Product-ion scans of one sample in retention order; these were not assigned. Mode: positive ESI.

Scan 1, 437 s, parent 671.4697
84.081 7
129.100 28
139.082 4
141.101 5
186.123 36
187.134 5
224.175 4
436.319 4
453.342 5
454.357 4
538.427 5
548.420 6
566.433 8
671.468 100

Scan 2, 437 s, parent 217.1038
81.069 7
128.983 6
132.958 11
133.929 10
135.968 10
151.943 10
152.936 10
175.116 13
176.968 6
183.998 7
200.186 9
217.103 100

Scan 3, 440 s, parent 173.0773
98.974 10
131.927 7
131.949 10
132.081 9
133.908 9
150.016 10
154.966 8
160.055 11
173.076 100

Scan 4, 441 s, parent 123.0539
75.007 2
80.046 1
96.044 1
113.961 2
115.962 1
123.054 100

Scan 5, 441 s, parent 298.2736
83.078 3
109.100 4
141.070 4
175.151 3
234.866 3
250.253 6
261.947 3
262.045 2
262.249 9
263.029 3
265.031 3
280.262 100
281.265 31
298.275 11

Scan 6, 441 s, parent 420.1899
160.997 8
192.035 9
238.111 12
239.115 9
329.712 9
352.937 9
360.171 19
377.140 9
379.021 9
385.275 9
387.152 9
402.166 9
405.177 16
420.191 100

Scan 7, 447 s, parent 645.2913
343.131 20
386.186 15
405.216 16
416.206 11
434.212 11
462.202 100
476.182 36
477.179 12
480.186 18
480.220 23
581.246 33
599.246 36
640.006 12
642.302 13

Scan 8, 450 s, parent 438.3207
85.026 6
96.089 3
115.964 3
116.039 4
123.113 3
135.115 5
145.047 9
184.071 4
212.080 3
214.077 3
217.197 3
371.427 4
436.312 6
438.320 100

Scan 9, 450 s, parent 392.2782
85.026 21
85.099 11
121.077 13
133.102 11
135.071 14
178.988 13
183.903 13
223.992 11
308.157 15
313.991 18
316.082 16
333.210 23
344.990 13
392.279 100

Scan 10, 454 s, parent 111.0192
77.999 54
82.995 24
87.004 100
88.001 44
96.009 53
97.006 56
98.017 27
98.983 23
99.014 44
100.003 24
105.008 26
106.014 26
109.018 56

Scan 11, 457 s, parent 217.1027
128.987 6
133.929 18
140.001 6
152.039 7
152.971 6
157.888 11
161.067 8
174.954 8
176.987 7
186.108 8
192.901 9
196.015 9
208.090 7
217.103 100

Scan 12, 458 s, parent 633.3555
83.049 7
129.077 9
148.104 7
183.070 8
264.261 7
274.116 11
356.214 8
369.198 9
427.058 8
485.988 7
518.552 7
564.184 9
626.817 7
633.353 100

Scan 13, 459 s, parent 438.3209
85.025 12
107.079 13
149.136 13
254.092 21
324.224 14
335.126 13
353.201 14
360.963 17
373.231 13
374.442 14
382.225 22
434.945 15
435.896 17
438.325 100

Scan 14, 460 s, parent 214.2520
85.102 5
125.986 10
132.890 5
136.059 5
142.956 6
147.978 8
150.966 10
172.952 12
174.899 5
191.946 6
191.972 5
208.997 6
211.025 8
214.253 100

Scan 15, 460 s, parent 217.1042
115.053 12
135.919 10
150.974 13
152.978 23
159.016 20
161.030 10
165.015 19
175.949 11
179.120 15
192.973 15
195.018 11
203.120 11
210.924 11
217.101 100

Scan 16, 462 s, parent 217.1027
83.020 6
115.963 8
131.004 9
148.088 9
150.974 10
154.971 13
157.088 6
160.078 6
175.029 6
186.089 10
193.003 9
193.030 6
194.109 13
217.105 100

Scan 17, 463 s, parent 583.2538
184.076 17
239.118 26
269.132 23
270.143 16
281.129 39
299.143 35
439.992 14
509.224 21
510.221 20
523.251 14
565.250 35
568.227 16
569.234 14
583.257 100

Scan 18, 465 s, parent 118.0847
94.941 6
95.002 9
98.017 10
112.988 10
118.085 100

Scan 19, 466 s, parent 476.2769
121.100 8
137.097 10
155.013 10
218.923 9
271.204 10
335.259 75
336.258 15
337.265 12
348.342 8
402.731 9
417.155 8
452.529 9
458.268 31
476.275 100

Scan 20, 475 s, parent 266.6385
86.094 17
104.105 22
112.988 20
118.916 33
135.113 34
136.929 68
139.024 17
154.940 35
166.063 20
184.076 100
202.894 23
239.117 18
240.092 22
255.126 19

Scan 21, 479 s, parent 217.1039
84.958 6
135.925 6
159.943 8
174.960 16
175.911 6
199.067 7
206.996 5
210.922 4
214.114 9
217.104 100

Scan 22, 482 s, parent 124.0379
80.048 2
83.059 2
119.008 2
124.038 100

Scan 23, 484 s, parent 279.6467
83.083 13
86.094 12
104.106 18
118.917 47
124.999 21
136.930 31
162.948 14
163.952 11
184.073 46
192.956 17
195.942 18
228.969 19
240.098 100
271.979 13

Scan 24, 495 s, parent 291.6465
88.037 33
104.108 30
112.990 37
118.920 27
136.932 50
154.940 30
180.955 16
184.073 100
185.070 21
192.950 20
210.963 43
228.976 30
240.111 20
255.125 18

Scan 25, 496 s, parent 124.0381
80.051 4
113.962 1
116.972 1
124.038 100

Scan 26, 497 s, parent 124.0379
83.062 3
106.026 2
115.960 2
124.038 100

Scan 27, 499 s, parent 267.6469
86.095 18
104.104 14
124.997 15
162.946 11
180.957 39
182.956 11
184.073 100
203.149 13
240.037 19
240.100 57
241.101 11
246.793 11
256.094 12
261.141 11

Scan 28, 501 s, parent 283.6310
86.097 20
97.992 20
113.093 19
118.920 53
136.930 100
154.938 54
180.961 20
195.042 17
197.986 18
204.197 19
210.963 38
235.913 19
252.111 18
261.105 21

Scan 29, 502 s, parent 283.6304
118.919 91
136.932 100
138.017 44
154.917 35
154.940 34
172.949 56
186.898 39
186.975 30
228.981 51
241.878 36
245.125 30
263.911 33
265.154 44
280.003 38

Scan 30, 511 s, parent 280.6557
88.036 38
95.083 26
125.001 100
130.026 30
136.929 77
148.909 31
154.937 40
172.953 34
184.073 46
210.970 50
223.168 48
240.098 82
241.106 25
272.150 25

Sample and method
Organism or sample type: Mus musculus
Acquired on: Bruker impact HD (Q-TOF)
Study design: Untargeted metabolomics of maternal and fetal samples from mice at embryonic day 15.5 in a maternal immune stimulation (MIA) pregnancy model.
Run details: time: embryonic day 15.5
Dataset: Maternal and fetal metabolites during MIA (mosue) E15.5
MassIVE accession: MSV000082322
